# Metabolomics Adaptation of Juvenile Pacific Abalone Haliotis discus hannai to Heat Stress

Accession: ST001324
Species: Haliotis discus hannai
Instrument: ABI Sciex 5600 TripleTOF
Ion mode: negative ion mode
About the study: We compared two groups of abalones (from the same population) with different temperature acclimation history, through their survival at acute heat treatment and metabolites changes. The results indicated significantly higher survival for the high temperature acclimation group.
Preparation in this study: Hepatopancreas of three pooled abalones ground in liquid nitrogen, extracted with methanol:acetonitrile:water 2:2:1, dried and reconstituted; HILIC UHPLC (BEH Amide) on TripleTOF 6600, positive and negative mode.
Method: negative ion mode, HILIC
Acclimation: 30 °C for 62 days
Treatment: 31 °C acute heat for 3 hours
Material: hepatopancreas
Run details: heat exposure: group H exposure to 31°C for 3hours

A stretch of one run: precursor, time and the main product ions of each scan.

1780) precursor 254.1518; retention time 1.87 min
41.9988  5082 / 58.0332  1693 / 59.0169  3386 / 61.9888  3386 / 79.9573  9999 / 80.9658  5082 / 87.0521  1693 / 89.0260  1693 / 106.9843  3386 / 122.9715  1693 / 124.0038  6772 / 124.9744  1693 / 131.0332  3386 / 136.0084  3386 / 138.0235  1693 / 147.0419  1693 / 150.0254  1693 / 152.0027  3386 / 153.9826  1693 / 165.0581  1693 / 166.0218  1693 / 174.0549  3386 / 175.0557  1693 / 182.0104  1693 / 192.0454  3386 / 196.0132  3386 / 211.1288  1693 / 218.0662  1693

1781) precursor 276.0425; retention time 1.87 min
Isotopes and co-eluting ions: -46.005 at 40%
61.9877  1463 / 79.9561  1617 / 80.9683  746 / 94.9817  1247 / 122.9731  9999 / 124.0069  970 / 206.0164  448 / 249.0174  448

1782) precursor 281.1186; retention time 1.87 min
41.9978  9999 / 61.9877  1232 / 80.9632  979 / 96.9600  581 / 122.9731  581 / 201.1521  436

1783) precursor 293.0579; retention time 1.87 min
96.9586  9999 / 122.9731  705 / 192.1155  423 / 220.1422  1946 / 221.1504  2832 / 236.1054  1704 / 249.0196  423

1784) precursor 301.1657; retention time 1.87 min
79.9573  1098 / 94.9790  1539 / 122.9762  9999

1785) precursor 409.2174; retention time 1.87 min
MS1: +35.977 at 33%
59.0147  440 / 60.9948  440 / 61.9921  440 / 74.0116  440 / 78.9589  4548 / 79.9573  881 / 80.9696  440 / 94.9790  440 / 96.9600  440 / 106.0372  440 / 121.9871  440 / 122.9731  3198 / 124.0116  440 / 124.9681  881 / 135.0269  440 / 140.9879  440 / 151.0064  440 / 155.0149  440 / 171.0056  9999 / 177.0396  440 / 180.0402  440 / 190.0176  881 / 193.1239  881 / 203.9983  881 / 205.0252  881 / 231.0390  881 / 284.9937  881 / 325.1884  881

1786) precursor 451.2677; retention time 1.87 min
122.9778  719 / 138.9827  575 / 195.0033  431 / 225.1579  575 / 255.2272  9999 / 282.1233  719 / 433.3073  575

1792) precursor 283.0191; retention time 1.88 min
42.0015  2001 / 44.9966  2001 / 59.0126  4001 / 61.9888  4001 / 71.0200  4001 / 79.9573  9999 / 80.9721  4001 / 82.0302  2001 / 83.0528  4001 / 94.9763  2001 / 96.0186  2001 / 98.9545  2001 / 103.0401  2001 / 105.0224  2001 / 106.0401  6002 / 106.9799  4001 / 113.0164  2001 / 116.9994  2001 / 118.9884  2001 / 122.9825  2001 / 124.0054  2001 / 124.9744  2001 / 134.9844  4001 / 136.0084  4001 / 137.0166  4001 / 139.0722  2001 / 151.0254  8002 / 219.0488  6002

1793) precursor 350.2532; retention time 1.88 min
61.9888  1173 / 79.9548  4692 / 80.9645  3518 / 94.9776  2346 / 121.9886  2346 / 122.9778  3518 / 124.0069  9999 / 125.0121  1173 / 126.9047  2346 / 150.0185  1173 / 151.0289  1173 / 173.9900  1173 / 178.9801  1173 / 187.0480  1005 / 196.0329  1005 / 197.1067  1005 / 199.0489  1005 / 202.1039  1005 / 203.0881  1005 / 217.0712  1173 / 218.0226  1173 / 219.0197  1173 / 222.0478  1173 / 268.0626  1173 / 270.0288  1173 / 283.2574  3518 / 306.1745  1173 / 332.1153  1173

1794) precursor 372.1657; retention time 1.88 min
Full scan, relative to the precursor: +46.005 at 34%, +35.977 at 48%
59.0158  6664 / 61.9910  6664 / 79.9561  6664 / 80.9645  3332 / 96.9559  3332 / 107.0483  3332 / 114.9367  3332 / 122.9778  9999 / 124.0054  3332 / 140.9846  6664 / 144.9584  3332 / 148.0148  3332 / 149.0047  3332 / 152.0149  3332 / 165.0148  9999 / 166.0309  3332 / 178.0226  3332 / 179.0422  3332 / 183.0394  3332 / 188.0334  3332 / 190.0215  3332 / 200.0455  3332 / 203.0300  9999 / 206.0164  3332 / 207.9452  3332 / 286.0386  6664 / 291.8984  6664 / 350.2475  9999

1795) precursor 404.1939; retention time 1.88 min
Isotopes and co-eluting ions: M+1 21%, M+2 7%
59.0137  892 / 67.0539  595 / 79.9586  2427 / 80.9632  595 / 96.9614  9999 / 97.9617  595 / 107.0497  595 / 122.9778  595 / 124.0038  2704 / 165.0076  892 / 178.0207  1189 / 207.0606  595 / 244.0352  595 / 250.0741  1486 / 372.1483  595 / 386.1552  1939

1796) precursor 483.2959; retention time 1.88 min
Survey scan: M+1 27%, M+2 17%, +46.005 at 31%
42.0006  471 / 61.9899  471 / 122.9809  471 / 152.9989  707 / 184.0542  471 / 227.0322  471 / 255.2317  9999 / 293.0568  471 / 403.0205  471 / 404.1724  6425 / 411.2891  471

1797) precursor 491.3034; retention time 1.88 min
61.9910  5000 / 79.9586  5000 / 112.9835  2500 / 122.9793  7499 / 124.0069  7499 / 124.9665  2500 / 152.9902  2500 / 154.0227  2500 / 159.0032  2500 / 171.0037  5000 / 175.0166  2500 / 179.0309  2500 / 192.9852  2500 / 205.0132  2500 / 211.0389  2500 / 219.1320  2500 / 235.0334  2500 / 249.0573  2500 / 253.0541  7499 / 255.2272  7499 / 282.9784  2500 / 313.0958  2500 / 411.1238  5000 / 447.0225  5000 / 447.1354  9999 / 455.2997  9999 / 473.2763  5000 / 483.2830  5000

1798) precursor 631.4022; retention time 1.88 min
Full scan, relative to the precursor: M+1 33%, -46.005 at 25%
78.9589  436 / 96.9614  436 / 106.0416  436 / 107.0497  872 / 122.9747  1308 / 137.9806  436 / 152.9902  872 / 170.9909  436 / 179.0328  9999 / 205.9842  436 / 217.9977  436 / 220.0191  436 / 297.0518  436 / 391.1308  436 / 403.1108  872 / 451.3143  436 / 455.2337  872 / 457.2328  872 / 458.2370  1308 / 460.1673  436 / 469.2342  436 / 480.2016  436 / 489.2328  436 / 491.2802  3874 / 540.2299  872 / 555.2502  872 / 585.2522  1308 / 631.4051  1308

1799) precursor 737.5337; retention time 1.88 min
122.9762  9999 / 137.9855  5000 / 179.0347  9999 / 220.0275  5000 / 253.2129  5000 / 403.0798  5000 / 458.2280  5000 / 509.4742  9999 / 550.2018  5000 / 551.2308  4285 / 555.1641  4285 / 557.2089  4285 / 558.0917  4285 / 564.2336  9999 / 565.2355  4285 / 567.0344  4285 / 567.2419  4285 / 567.4059  4285 / 568.2096  4285 / 579.7847  4285 / 591.2271  5000 / 622.3905  5000 / 631.2073  5000 / 657.2370  5000 / 663.3795  5000 / 693.2656  5000 / 701.2326  9999 / 719.2503  5000

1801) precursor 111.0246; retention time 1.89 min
41.0182  309 / 41.9997  9999 / 76.9699  309 / 79.9586  309

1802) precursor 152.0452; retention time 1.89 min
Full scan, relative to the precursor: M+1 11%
45.9947  468 / 59.0191  468 / 60.0165  468 / 79.9561  9999 / 80.9683  468 / 93.9710  936 / 106.9843  468 / 114.9428  468

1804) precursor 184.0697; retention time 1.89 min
41.9979  9999 / 93.9724  510 / 97.0071  1020 / 97.9896  4553 / 113.0045  765 / 140.0118  510

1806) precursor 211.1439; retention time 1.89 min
41.9997  9999 / 43.0148  4284 / 44.9995  5000 / 45.9986  4284 / 46.9970  4284 / 50.0022  4284 / 55.0171  5000 / 57.0355  4284 / 59.0137  4284 / 61.9932  5000 / 64.0189  4284 / 69.0070  5000 / 72.9947  4284 / 78.9203  4284 / 79.0214  4284 / 79.9561  5000 / 80.9658  9999 / 83.0221  5000 / 84.0419  4284 / 94.9763  4284 / 96.9573  9999 / 112.0177  5000 / 122.9747  5000 / 125.0593  5000 / 135.0090  5000 / 144.0328  9999 / 165.0167  5000 / 192.9014  5000

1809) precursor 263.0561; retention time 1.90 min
41.9988  1421 / 59.0126  1421 / 61.9921  1421 / 66.0006  710 / 73.0296  710 / 79.9536  2842 / 80.9683  2842 / 85.0278  710 / 94.9790  710 / 96.0393  710 / 96.9601  1421 / 99.9257  710 / 106.9829  710 / 109.0392  710 / 111.0189  9999 / 115.0392  710 / 116.9280  710 / 122.9763  1421 / 124.0054  710 / 148.0423  710 / 150.0272  710 / 151.0237  1421 / 163.0333  710 / 166.0128  710 / 176.0053  710 / 192.0377  710 / 220.1610  710 / 222.9745  1421

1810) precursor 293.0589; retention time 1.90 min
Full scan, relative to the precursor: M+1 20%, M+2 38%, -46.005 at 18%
61.9910  417 / 79.9523  313 / 96.9587  9999 / 122.9763  417 / 220.1443  1579 / 221.1484  2103 / 236.1012  1490 / 249.0175  521 / 293.0545  519

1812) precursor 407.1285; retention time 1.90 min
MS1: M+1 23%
61.9899  503 / 99.0049  503 / 106.0416  1005 / 107.0498  2729 / 108.0203  503 / 121.0298  754 / 122.9747  503 / 125.0011  503 / 179.0310  9999 / 205.0253  503 / 243.0177  503 / 248.9820  503 / 269.1544  503

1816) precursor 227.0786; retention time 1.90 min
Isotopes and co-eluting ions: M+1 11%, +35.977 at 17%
41.9988  9999 / 44.9976  330 / 59.0137  550 / 66.0371  440 / 68.9953  440 / 79.9574  440 / 94.0296  2264 / 96.9628  330 / 108.0495  330 / 111.0189  8398

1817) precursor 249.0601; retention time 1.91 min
42.0015  5000 / 46.9951  2500 / 59.0126  7499 / 61.9899  5000 / 75.0124  2500 / 76.9712  5000 / 78.9203  2500 / 79.9586  9999 / 80.9582  2500 / 81.9513  2500 / 87.0023  2500 / 91.0569  2500 / 93.0442  2500 / 94.9777  5000 / 95.9773  5000 / 96.9559  2500 / 111.0189  5000 / 118.0262  2500 / 122.0275  2500 / 122.9732  5000 / 124.0023  2500 / 124.9728  2500 / 139.9786  5000 / 147.0454  5000 / 165.0564  5000 / 177.9927  5000 / 184.0028  5000 / 185.0030  9999

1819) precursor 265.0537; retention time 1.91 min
41.9988  4497 / 57.9754  403 / 59.0158  4150 / 61.9921  403 / 79.9624  806 / 82.9594  403 / 85.0291  403 / 95.9773  403 / 96.9573  9999 / 99.0077  403 / 106.9756  403 / 111.0115  806 / 116.9295  403 / 119.0483  403 / 121.0283  403 / 122.9638  403 / 124.0070  1611 / 135.0302  403 / 147.0658  345 / 148.0953  345 / 150.0272  806 / 150.9909  345 / 165.0365  806 / 169.0523  403 / 177.9964  403 / 178.9802  403 / 214.0569  403 / 222.9598  403

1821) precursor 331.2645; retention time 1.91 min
59.0126  9999 / 61.9899  5453 / 71.0153  2727 / 79.9574  2727 / 80.9645  2727 / 81.9628  2727 / 84.0200  2727 / 103.0544  2727 / 121.0669  2727 / 122.9778  4092 / 133.1004  2727 / 135.1151  1363 / 137.0939  2727 / 137.9839  2727 / 140.9813  4092 / 147.0726  1363 / 148.0423  1363 / 161.1333  2727 / 171.1049  2727 / 173.0959  2727 / 199.1343  5453 / 205.0253  2727 / 217.1500  2727 / 229.1440  4092 / 241.1657  2727 / 269.1890  6815 / 313.2302  5453 / 327.1859  2727

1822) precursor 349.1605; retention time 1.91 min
43.0176  923 / 59.0158  923 / 79.9586  1384 / 83.0503  1384 / 121.0313  1384 / 122.9747  9999 / 124.0054  5024 / 134.0782  923 / 141.0931  461 / 143.0680  461 / 145.0804  461 / 147.0812  461 / 149.0957  461 / 151.1118  1384 / 163.1122  461 / 169.0888  461 / 170.9891  461 / 177.0957  461 / 183.0984  461 / 185.0928  461 / 193.1161  461 / 195.1015  461 / 197.0890  461 / 202.0161  461 / 213.1408  923 / 248.9665  923 / 269.1960  923 / 331.2555  923

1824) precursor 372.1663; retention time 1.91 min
41.9988  1034 / 59.0126  2068 / 61.9888  3103 / 79.9548  3103 / 80.9658  2068 / 94.9845  2068 / 96.9601  2068 / 106.9829  1034 / 122.9747  9828 / 130.0522  1034 / 137.9773  1034 / 139.0176  1034 / 141.0063  1034 / 142.9756  1034 / 144.0598  1034 / 150.0582  1034 / 153.0111  1034 / 163.0064  1034 / 165.0148  1034 / 177.0135  2068 / 179.0329  4136 / 203.0241  7587 / 216.0332  2068 / 255.2363  2068 / 266.0327  2068 / 291.8937  9999 / 344.0684  2068 / 354.1429  2068

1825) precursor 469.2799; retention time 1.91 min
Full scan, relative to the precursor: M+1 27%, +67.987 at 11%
78.9590  513 / 122.9778  770 / 152.9937  770 / 195.0053  1027 / 213.0137  770 / 255.2296  9999 / 372.1592  513 / 389.1407  513 / 435.3253  513 / 451.2488  1870

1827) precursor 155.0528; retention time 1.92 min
59.0137  9999 / 76.9699  742 / 111.0204  490

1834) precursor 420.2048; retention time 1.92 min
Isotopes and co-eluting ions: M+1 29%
59.0169  5000 / 61.9932  2500 / 64.9669  2500 / 79.9561  2500 / 94.9818  2500 / 96.9573  2500 / 106.9887  2500 / 108.0101  9999 / 112.0400  5000 / 122.0911  2500 / 122.9778  9999 / 123.9788  5000 / 126.9079  5000 / 129.0174  5000 / 133.0745  2500 / 135.1118  2500 / 139.9803  2500 / 148.0423  2500 / 150.0909  5000 / 180.0346  5000 / 241.1614  5000 / 267.1731  5000 / 284.2068  5000 / 312.2312  7499 / 328.1959  5000 / 338.2154  5000 / 339.8896  9999 / 420.2034  7499

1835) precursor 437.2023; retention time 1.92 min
41.9997  9999 / 59.0169  5000 / 61.9877  9999 / 80.9557  5000 / 94.9763  5000 / 96.9573  5000 / 122.9778  9999 / 123.9694  5000 / 127.0314  5000 / 137.0183  5000 / 137.9856  9999 / 152.0773  5000 / 152.9885  5000 / 165.0564  5000 / 167.0847  5000 / 170.9983  9999 / 173.0460  5000 / 179.0291  5000 / 184.0562  5000 / 203.0040  5000 / 208.9781  5000 / 211.1084  9999 / 215.1356  9999 / 221.0272  5000 / 223.9681  9999 / 236.0666  5000 / 307.1984  9999 / 339.1723  9999

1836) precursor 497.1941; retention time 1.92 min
61.9899  462 / 94.9804  462 / 119.9469  462 / 122.9763  3200 / 127.0156  462 / 138.9778  462 / 153.0007  462 / 171.9828  924 / 172.9832  462 / 179.0235  462 / 188.9963  462 / 192.0027  462 / 194.9994  462 / 203.1763  462 / 207.9879  462 / 255.2318  462 / 257.2226  924 / 259.0560  462 / 261.1183  462 / 269.2052  462 / 270.1768  462 / 283.2647  462 / 295.0402  462 / 301.2179  9999 / 303.2530  462 / 304.2326  3169 / 309.1374  462 / 322.0865  462

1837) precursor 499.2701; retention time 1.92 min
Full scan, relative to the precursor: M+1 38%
59.0148  624 / 122.9747  936 / 137.9872  624 / 152.9920  312 / 165.9368  312 / 190.9973  312 / 194.9916  312 / 205.0233  312 / 205.2004  624 / 213.0219  624 / 255.2385  312 / 257.2249  312 / 259.2437  936 / 285.1790  312 / 301.2227  936 / 303.2285  9999 / 304.1983  312 / 305.2507  312 / 351.2531  312 / 352.9829  312 / 409.2114  312 / 411.2893  312 / 417.2243  312 / 421.3161  624 / 427.2791  624 / 439.3398  1248 / 472.1827  624 / 497.2195  624

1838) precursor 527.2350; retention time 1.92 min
59.0148  1869 / 61.9910  467 / 75.0063  467 / 122.9732  3459 / 124.9728  467 / 137.9757  467 / 140.9796  467 / 194.9935  467 / 205.0133  467 / 206.9980  467 / 227.0450  467 / 257.2316  467 / 258.2333  1401 / 283.9415  467 / 293.8996  934 / 297.1222  467 / 298.9757  467 / 301.2203  934 / 302.2235  1869 / 303.2358  1869 / 311.1495  467 / 331.2632  1401 / 403.0800  934 / 455.2369  1401 / 467.3155  934 / 472.1980  934 / 482.1933  934 / 483.2090  9999

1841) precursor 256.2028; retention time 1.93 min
40.0226  2142 / 41.9988  5000 / 59.0158  2500 / 61.9877  5000 / 79.9599  5000 / 80.9633  5000 / 82.0620  5000 / 83.0529  2500 / 94.9804  2500 / 96.9656  2500 / 106.9829  2500 / 109.0158  2500 / 125.0734  2500 / 137.9839  5000 / 148.0474  2500 / 149.0477  2500 / 159.0423  2142 / 160.9781  2142 / 167.0665  2500 / 168.0871  2500 / 171.0038  2500 / 182.0427  2500 / 195.1741  5000 / 210.0256  2500 / 220.1485  9999 / 228.9420  2500 / 238.1505  2500 / 239.1556  2500

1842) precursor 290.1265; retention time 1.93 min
45.9928  355 / 61.9877  9999 / 80.9645  532 / 111.0189  355 / 112.0221  532 / 122.9732  355 / 124.0101  355 / 127.0472  355 / 205.0233  355

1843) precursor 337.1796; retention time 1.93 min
59.0169  1941 / 61.9877  1941 / 71.0117  647 / 79.9586  2588 / 80.9645  1294 / 94.9832  1294 / 96.9601  2588 / 107.0483  647 / 111.0426  647 / 112.9985  647 / 119.0636  647 / 122.9747  9999 / 124.0101  2588 / 125.0294  647 / 129.0206  647 / 137.9790  647 / 147.0846  647 / 150.0220  647 / 162.0175  647 / 184.0047  647 / 189.0002  647 / 205.0072  647 / 206.1537  1294 / 214.0610  647 / 219.1405  1294 / 229.0589  647 / 255.2341  1294 / 319.2303  1294

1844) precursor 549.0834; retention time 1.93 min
96.9628  2055 / 122.9763  2055 / 137.9922  1371 / 195.0073  685 / 227.0026  685 / 291.8937  685 / 293.0425  1371 / 335.2910  1371 / 337.1462  685 / 353.1202  587 / 356.1716  587 / 357.0341  587 / 363.0818  587 / 369.1399  587 / 387.1556  685 / 403.0912  9999 / 472.2285  685 / 476.1700  685 / 477.2255  685 / 487.2612  1371 / 489.2330  685 / 490.2375  2741 / 503.6705  685 / 505.2423  4958 / 511.2904  1371 / 513.2592  685 / 521.2526  685 / 531.3143  2741

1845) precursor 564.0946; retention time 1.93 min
61.9888  772 / 83.0145  772 / 111.0323  772 / 122.9732  3088 / 123.9788  772 / 124.9713  772 / 126.9031  772 / 137.9971  772 / 141.0197  1544 / 153.9809  772 / 240.1194  772 / 282.0054  772 / 292.9896  772 / 303.2383  7093 / 309.1152  772 / 326.0507  772 / 340.2498  772 / 359.1509  772 / 403.0941  9999 / 476.2436  1544 / 490.2033  1544 / 491.1994  1544 / 505.2739  1544 / 520.2328  2317 / 546.2536  1544 / 547.2230  1544 / 548.2458  2317 / 549.2301  1544

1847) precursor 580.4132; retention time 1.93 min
59.0126  5712 / 83.0119  450 / 157.0477  450 / 175.0613  1196 / 193.0693  450 / 235.0809  338 / 303.2334  4025 / 461.2927  2181 / 479.2969  9999 / 506.3485  450 / 521.3232  1766 / 536.2233  450 / 563.2263  563

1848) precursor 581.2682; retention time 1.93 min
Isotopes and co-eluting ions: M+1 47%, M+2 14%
59.0126  4621 / 83.0145  490 / 101.0230  327 / 122.9732  490 / 129.0621  327 / 140.9830  327 / 157.0512  327 / 160.0416  327 / 175.0595  490 / 241.1308  817 / 255.2430  327 / 269.1314  327 / 303.2309  1167 / 304.2302  1315 / 311.0999  3826 / 313.1183  9999 / 339.0972  2976 / 420.1804  2285 / 461.2836  817 / 462.2892  817 / 479.3092  2261 / 480.2881  3296 / 509.2270  490 / 521.3072  490 / 522.3088  817 / 537.2424  907 / 563.2263  654 / 564.2239  654

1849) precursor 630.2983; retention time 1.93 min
78.9577  823 / 122.9716  1647 / 137.9823  1647 / 152.9955  6606 / 171.0093  1647 / 178.0189  823 / 241.1112  823 / 280.0219  823 / 303.2211  823 / 304.2253  823 / 311.0924  1647 / 313.1208  4118 / 339.1050  1647 / 396.0573  823 / 403.0743  823 / 420.1804  1647 / 451.1712  823 / 455.1649  823 / 457.2420  9999 / 479.3123  823 / 480.3127  2470 / 483.1504  823 / 505.2992  823 / 522.2927  1647 / 539.2507  1647 / 552.1685  1647 / 581.2443  6391 / 584.2635  2470

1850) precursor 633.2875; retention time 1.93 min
122.9778  7499 / 137.9889  5000 / 140.9813  2500 / 152.9989  2500 / 170.9946  2500 / 179.0329  2500 / 180.0384  5000 / 180.9900  2500 / 268.9401  2500 / 303.2285  2500 / 305.9214  2500 / 357.1961  2500 / 403.0884  2500 / 457.2300  7499 / 472.1247  2500 / 494.1627  2500 / 499.1642  2500 / 513.1542  2500 / 529.2335  2500 / 553.1464  2500 / 557.2125  7499 / 569.2354  2500 / 571.2253  2500 / 573.2322  2500 / 595.1771  5000 / 597.1500  9999 / 615.2558  5000 / 630.2653  5000

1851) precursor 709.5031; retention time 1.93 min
122.9716  9999 / 137.9856  3333 / 206.0085  3333 / 256.9973  3333 / 269.9297  2856 / 271.1455  2856 / 271.9004  2856 / 277.1252  2856 / 513.1796  3333 / 519.1469  2856 / 547.2328  2856 / 547.3643  2856 / 550.2680  2856 / 557.2291  3333 / 563.2095  2856 / 564.1638  2856 / 565.8707  2856 / 570.2417  3333 / 573.2390  2856 / 581.2341  2856 / 585.2048  2856 / 586.2252  2856 / 587.2532  2856 / 595.1840  3333 / 617.2094  3333 / 633.2429  6666 / 633.3738  3333 / 649.1311  3333

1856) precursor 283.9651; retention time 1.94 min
41.9979  628 / 45.0004  628 / 61.9899  628 / 74.9929  314 / 79.9536  2032 / 80.9620  942 / 81.9539  314 / 85.0330  314 / 93.9751  628 / 94.9818  1256 / 112.0474  314 / 119.9716  314 / 120.9835  628 / 122.9748  7299 / 124.0117  628 / 134.0506  314 / 136.0282  314 / 137.9856  9999 / 138.9696  314 / 140.9863  314 / 149.9842  628 / 152.0254  314 / 164.0109  314 / 176.0221  314 / 202.0142  314 / 204.0426  314 / 220.0464  314 / 223.9724  314

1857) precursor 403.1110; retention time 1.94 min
96.9601  9999

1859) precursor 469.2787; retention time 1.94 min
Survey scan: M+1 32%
122.9763  920 / 138.9795  368 / 152.9955  552 / 195.0034  552 / 213.0199  920 / 215.0573  368 / 225.1559  368 / 255.2296  9999 / 389.1519  368 / 451.2489  2693

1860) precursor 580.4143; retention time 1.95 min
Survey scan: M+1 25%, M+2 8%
59.0137  5165 / 83.0132  786 / 175.0576  779 / 303.2310  3999 / 461.2928  2392 / 479.2970  9999 / 506.3391  551 / 521.3073  1940

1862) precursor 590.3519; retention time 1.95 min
80.9633  604 / 122.9763  362 / 137.9856  8378 / 483.1814  4221 / 484.1951  483 / 486.1824  782 / 511.1698  9999 / 512.1870  362 / 513.1925  362 / 514.1830  3171 / 516.1990  362 / 527.1601  362 / 543.2001  2494 / 546.2176  684 / 587.1988  2042

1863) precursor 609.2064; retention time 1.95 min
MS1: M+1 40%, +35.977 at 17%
61.9888  2029 / 88.0027  1014 / 96.9615  1014 / 122.9794  4058 / 124.9666  1014 / 137.9906  2029 / 140.9830  2029 / 153.9844  1014 / 204.9972  1014 / 282.0338  1014 / 283.9534  1014 / 303.2237  1014 / 403.0942  1014 / 483.1721  1014 / 487.1962  2029 / 505.1476  2029 / 510.1631  2029 / 511.1666  6353 / 513.1766  2029 / 514.2054  3044 / 533.1559  9999 / 541.2825  2029 / 546.2209  2029 / 549.2104  2029 / 550.1660  3044 / 565.1757  2029 / 573.3064  2029 / 590.1788  2029
